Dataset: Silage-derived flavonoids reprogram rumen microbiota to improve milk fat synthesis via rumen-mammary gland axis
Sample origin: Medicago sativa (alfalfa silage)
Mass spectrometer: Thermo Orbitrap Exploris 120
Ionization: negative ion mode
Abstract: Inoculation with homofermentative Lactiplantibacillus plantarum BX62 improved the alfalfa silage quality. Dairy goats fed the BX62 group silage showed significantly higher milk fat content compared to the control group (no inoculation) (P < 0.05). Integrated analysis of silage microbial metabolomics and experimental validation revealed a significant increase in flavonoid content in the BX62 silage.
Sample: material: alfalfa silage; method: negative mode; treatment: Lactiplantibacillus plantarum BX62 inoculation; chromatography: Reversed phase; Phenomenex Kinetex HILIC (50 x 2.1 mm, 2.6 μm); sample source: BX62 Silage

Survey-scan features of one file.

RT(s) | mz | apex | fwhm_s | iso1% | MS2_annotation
1 | 89.0241 | 3.7e7 | 8 | - | C3H5O3-
10 | 89.0241 | 3.5e7 | 5 | - |
19 | 346.0102 | 2.1e7 | 2 | 32 |
19 | 303.9999 | 8.3e6 | 2 | 29 |
20 | 201.0246 | 1.4e8 | 2 | 15 |
20 | 485.0471 | 4.4e7 | 2 | 52 |
20 | 585.0480 | 2.2e7 | 2 | - |
20 | 587.0468 | 1.7e7 | 2 | 45 |
20 | 359.0132 | 1.7e7 | 2 | 24 |
20 | 217.0021 | 1.6e7 | 2 | 8 |
20 | 443.0366 | 1.6e7 | 2 | 48 |
20 | 586.0495 | 1.5e7 | 2 | - |
20 | 501.0245 | 1.3e7 | 2 | 42 |
20 | 627.0580 | 9.1e6 | 2 | - |
20 | 343.0356 | 2.1e8 | 2 | 36 |
20 | 301.0254 | 1.1e8 | 2 | 32 |
20 | 178.9499 | 1.1e7 | 2 | - |
20 | 320.9613 | 8.3e6 | 2 | 34 |
21 | 96.9597 | 6.1e7 | 2 | - |
21 | 318.9915 | 2.7e7 | 3 | 33 |
21 | 276.9811 | 1.7e7 | 3 | 29 |
21 | 214.0200 | 1.2e7 | 2 | 12 |
21 | 132.0297 | 7.8e7 | 2 | 5 | C4H7NO4 [M-H]-
21 | 317.0537 | 4.9e7 | 2 | 10 |
21 | 267.0712 | 4.4e7 | 2 | 10 | C9H15O9-
21 | 193.0346 | 3.1e7 | 2 | 6 |
21 | 176.9803 | 1.1e7 | 2 | 10 |
21 | 165.0398 | 2.3e7 | 2 | 5 | C5H9O6-
21 | 215.0320 | 2.0e7 | 2 | 17 |
21 | 195.0503 | 1.5e7 | 2 | 6 |
21 | 146.0453 | 8.3e6 | 5 | 6 |
22 | 149.0449 | 4.6e8 | 6 | 5 |
22 | 131.0457 | 3.0e7 | 2 | 4 |
22 | 337.0532 | 2.6e7 | 2 | 10 |
22 | 135.0294 | 2.1e7 | 3 | 4 |
22 | 74.0245 | 9.6e6 | 2 | - |
22 | 118.0505 | 3.5e7 | 1 | - | C4H8NO3-
22 | 156.9902 | 9.3e6 | 2 | - |
23 | 229.0475 | 5.1e7 | 3 | 11 |
23 | 277.0320 | 3.3e7 | 2 | 9 |
23 | 253.0919 | 1.4e8 | 2 | 10 |
23 | 193.0709 | 7.3e7 | 2 | 8 |
23 | 118.0505 | 4.9e7 | 2 | 4 | C4H8NO3-
23 | 88.0401 | 4.3e7 | 3 | 3 | C3H6NO2-
23 | 102.0556 | 4.0e7 | 2 | 4 |
23 | 282.1183 | 1.5e7 | 2 | 11 |
23 | 296.1339 | 1.1e7 | 2 | 10 |
23 | 246.0375 | 1.1e7 | 2 | 10 |
23 | 114.0556 | 7.6e7 | 2 | 5 | C5H8NO2-
23 | 308.1339 | 2.2e7 | 1 | 13 |
23 | 217.0111 | 2.1e7 | 3 | 5 |
23 | 209.0658 | 1.9e7 | 10 | 8 | C7H13O7-
24 | 283.1022 | 1.2e8 | 3 | 10 |
24 | 116.0712 | 6.9e7 | 2 | 6 |
24 | 321.0814 | 2.4e7 | 3 | 12 | C12H17O10-
24 | 179.0553 | 2.1e7 | 8 | - | C6H11O6-
24 | 310.1495 | 1.8e7 | 1 | 13 |
24 | 241.0919 | 1.7e7 | 2 | 8 |
24 | 269.0867 | 1.4e7 | 3 | 9 |
24 | 299.0971 | 9.1e6 | 3 | 11 |
24 | 128.0348 | 6.2e7 | 3 | 5 |
24 | 237.0606 | 3.2e7 | 2 | 9 |
24 | 291.0560 | 1.3e7 | 2 | 19 |
24 | 232.1180 | 8.7e6 | 2 | 10 |
25 | 307.0336 | 2.7e7 | 2 | 9 |
25 | 307.0828 | 1.8e8 | 3 | 11 |
25 | 247.0620 | 6.5e7 | 3 | 9 |
25 | 306.0866 | 4.5e7 | 3 | - |
25 | 111.0195 | 2.4e7 | 2 | 4 |
25 | 246.0657 | 1.7e7 | 3 | 12 |
25 | 160.0608 | 1.0e7 | 3 | 9 | C6H10NO4-
25 | 134.0466 | 8.5e6 | 2 | - |
25 | 187.0411 | 5.5e7 | 3 | 7 |
25 | 186.0447 | 1.3e7 | 3 | - |
25 | 221.0657 | 8.5e6 | 4 | 9 | C8H13O7-
26 | 89.0240 | 2.1e9 | 4 | 4 | C3H5O3-
26 | 151.0255 | 1.6e7 | 3 | 5 |
26 | 99.0083 | 2.5e7 | 1 | - | C4H3O3-
27 | 103.0033 | 7.3e7 | 12 | - |
27 | 191.0553 | 2.5e7 | 3 | 8 | C7H11O6-
27 | 133.0500 | 9.9e6 | 5 | 5 | C5H9O4-
27 | 147.0293 | 9.6e6 | 4 | 6 | C5H7O5-
27 | 161.0448 | 9.3e7 | 3 | 6 |
27 | 306.1182 | 2.1e7 | 3 | 14 | C12H20NO8-
27 | 117.0187 | 1.9e9 | 3 | 5 |
27 | 73.0292 | 1.2e8 | 3 | 3 |
27 | 99.0083 | 3.6e7 | 2 | 5 | C4H3O3-
27 | 273.0006 | 8.6e6 | 3 | 9 |
28 | 225.0871 | 2.4e7 | 4 | 11 |
28 | 118.0221 | 6.8e7 | 2 | - |
28 | 103.0396 | 4.8e7 | 3 | 4 | C4H7O3-
29 | 285.1080 | 9.7e6 | 4 | 13 |
29 | 213.1235 | 3.0e7 | 3 | 13 | C10H17N2O3-
30 | 90.0274 | 3.7e7 | 7 | - |
30 | 130.0868 | 8.8e7 | 10 | 6 | C6H12NO2-
30 | 131.0344 | 1.6e7 | 5 | 6 |
30 | 134.0466 | 1.2e7 | 4 | 5 |
31 | 116.0713 | 2.0e7 | 7 | 5 | C5H10NO2-
31 | 88.0402 | 1.0e7 | 2 | - |
32 | 116.0713 | 2.1e7 | 2 | - | C5H10NO2-
33 | 340.1023 | 1.2e7 | 5 | 17 | C15H18NO8-
34 | 89.0240 | 6.3e8 | 5 | - | C3H5O3-
35 | 116.0713 | 1.9e7 | 11 | - | C5H10NO2-
35 | 102.0556 | 8.9e6 | 32 | - | C4H8NO2-
36 | 114.0556 | 1.4e7 | 22 | 6 | C5H8NO2-
36 | 88.0402 | 1.2e7 | 22 | - | C3H6NO2-
37 | 164.0710 | 3.5e8 | 3 | 10 | C9H10NO2-
37 | 213.1236 | 1.1e8 | 2 | 11 | C10H17N2O3-
37 | 218.1025 | 4.3e7 | 3 | 11 | pantothenic acid, C9H17NO5 [M-H]-
37 | 225.0872 | 4.0e7 | 2 | 10 | C10H13N2O4-
37 | 125.0351 | 1.6e7 | 3 | 5 | C5H5N2O2-
37 | 285.1081 | 1.1e7 | 2 | 13 | C12H17N2O6-
37 | 329.1495 | 8.9e6 | 2 | 24 | C9H11NO2 [2M-H]-
37 | 182.0451 | 8.6e6 | 2 | 12 |
38 | 131.0345 | 1.7e7 | 4 | 5 |
38 | 310.1761 | 9.2e6 | 2 | 17 | C15H24N3O4-
39 | 89.0240 | 4.4e8 | 11 | - | C3H5O3-
39 | 161.0813 | 1.5e7 | 4 | 7 | C7H13O4-
40 | 227.1029 | 3.2e7 | 4 | 10 |
41 | 340.1025 | 1.2e7 | 4 | 17 | C15H18NO8-
41 | 365.0169 | 4.3e7 | 7 | 13 | C12H13O11S-
41 | 182.0049 | 1.1e7 | 6 | 15 |
45 | 99.0084 | 2.5e7 | 6 | 5 |
46 | 117.0552 | 3.2e7 | 12 | 6 | C5H9O3-
47 | 190.0536 | 1.5e7 | 4 | - | C7H12NO3S-
49 | 181.0499 | 4.7e7 | 5 | 10 |
50 | 153.0187 | 1.1e8 | 3 | 7 |
51 | 216.0869 | 2.7e7 | 8 | 10 | C9H14NO5-
51 | 198.0764 | 9.4e6 | 5 | 10 | C9H12NO4-
52 | 417.1023 | 4.7e7 | 5 | 20 |
52 | 114.0556 | 9.5e6 | 12 | - | C5H8NO2-
53 | 89.0240 | 2.2e8 | 4 | - | C3H5O3-
54 | 227.1392 | 3.5e7 | 28 | 12 | C11H19N2O3-
57 | 89.0240 | 1.9e8 | 6 | - | C3H5O3-
59 | 203.0817 | 2.5e8 | 14 | 12 |
59 | 407.1709 | 3.6e7 | 12 | 24 | C22H23N4O4-
59 | 429.1528 | 1.5e7 | 11 | 23 | Tryptophan, C11H12N2O2 [2M+Na-2H]-
59 | 96.9597 | 1.3e7 | 74 | - |
64 | 89.0240 | 1.7e8 | 7 | - |
70 | 153.0187 | 6.3e7 | 15 | - |
70 | 327.0709 | 4.7e7 | 9 | 15 | C14H15O9-
70 | 89.0240 | 1.5e8 | 6 | - |
75 | 89.0240 | 1.3e8 | 7 | - | C3H5O3-
85 | 89.0241 | 1.1e8 | 9 | - | C3H5O3-
106 | 109.0291 | 1.6e7 | 9 | - |
107 | 89.0240 | 8.8e7 | 3 | - |
110 | 89.0241 | 9.0e7 | 3 | - | C3H5O3-
121 | 89.0240 | 7.4e7 | 2 | - | C3H5O3-
124 | 89.0241 | 7.7e7 | 1 | - | C3H5O3-
130 | 89.0241 | 7.4e7 | 3 | - | C3H5O3-
133 | 89.0241 | 7.4e7 | 4 | - | C3H5O3-
135 | 220.1005 | 1.9e7 | 12 | 8 | C9H18NO3S-
135 | 188.0921 | 9.8e6 | 13 | 9 | N-Lactoyl-valine (N-Lac-Val), C8H15NO4 [M-H]-
142 | 99.0084 | 3.7e7 | 5 | 4 | C4H3O3-
142 | 145.0500 | 2.1e7 | 5 | 7 | C6H9O4-
147 | 89.0241 | 8.4e7 | 6 | - | C3H5O3-
147 | 215.0817 | 2.9e7 | 13 | 14 |
148 | 137.0238 | 8.2e7 | 7 | 8 | C7H5O3-
148 | 261.0869 | 1.1e7 | 10 | 14 |
149 | 179.0342 | 7.9e7 | 4 | 10 | C9H7O4-
150 | 89.0241 | 6.9e7 | 2 | - | C3H5O3-
151 | 165.0550 | 1.3e7 | 4 | 9 |
151 | 563.1599 | 1.0e7 | 4 | 28 | C23H31O16-
151 | 566.1469 | 9.9e6 | 3 | 52 |
152 | 253.0343 | 1.8e8 | 9 | 12 | C11H9O7-
152 | 181.0498 | 1.3e8 | 4 | 10 |
153 | 421.1123 | 8.9e6 | 3 | 23 |
153 | 259.0713 | 8.6e7 | 9 | 15 |
153 | 250.0711 | 5.0e7 | 8 | 14 |
153 | 353.0863 | 1.4e7 | 5 | 17 | Cryptochlorogenic acid, C16H18O9 [M-H]-
153 | 223.0239 | 2.0e7 | 4 | 11 | C10H7O6-
154 | 289.1182 | 1.7e7 | 4 | 15 | C15H17N2O4-
154 | 597.2745 | 1.1e7 | 4 | 30 | C26H45O15-
156 | 241.1184 | 4.9e7 | 10 | 12 | C11H17N2O4-
157 | 299.1489 | 1.2e7 | 3 | 15 | C15H23O6-
157 | 595.1650 | 1.0e7 | 3 | 30 |
157 | 131.0708 | 2.1e8 | 8 | 6 | C6H11O3-
158 | 167.0343 | 5.6e7 | 4 | 10 |
158 | 371.0970 | 1.0e7 | 4 | 17 | 6-(3-benzoyloxy-2-hydroxypropoxy)-3,4,5-trihydroxyoxane-2-carboxylic acid, C16H20O10 [M-H]-
158 | 177.0186 | 5.6e7 | 3 | 10 |
158 | 358.1756 | 8.3e6 | 3 | 21 | C19H24N3O4-
159 | 257.1384 | 1.3e7 | 5 | 15 | C13H21O5-
159 | 236.0555 | 7.2e7 | 27 | 13 | C11H10NO5-
159 | 202.1077 | 4.2e7 | 8 | 9 | C9H16NO4-
159 | 164.0710 | 2.2e7 | 15 | 11 | C9H10NO2-
159 | 429.1420 | 1.7e7 | 4 | 18 |
159 | 197.0447 | 2.5e7 | 4 | 10 | Syringic acid, C9H10O5 [M-H]-
160 | 327.0716 | 6.5e7 | 8 | 15 | C14H15O9-
160 | 281.0656 | 1.1e7 | 9 | 14 | C13H13O7-
161 | 555.2196 | 1.9e7 | 3 | 25 | C24H40ClO12-
161 | 651.3209 | 1.1e7 | 3 | 31 | C30H51O15-
161 | 756.3058 | 1.1e7 | 3 | 40 |
161 | 579.2638 | 4.7e7 | 3 | 29 | C26H43O14-
161 | 255.1227 | 2.0e7 | 6 | 13 | C13H19O5-
161 | 519.2428 | 1.1e7 | 5 | 25 |
161 | 351.1282 | 1.7e7 | 5 | 17 | C14H23O10-
162 | 287.0662 | 4.5e7 | 4 | 15 | C14H11N2O5-
162 | 770.3214 | 1.7e7 | 4 | 37 |
162 | 192.0658 | 9.5e6 | 9 | - |
162 | 89.0240 | 7.9e7 | 9 | - | C3H5O3-
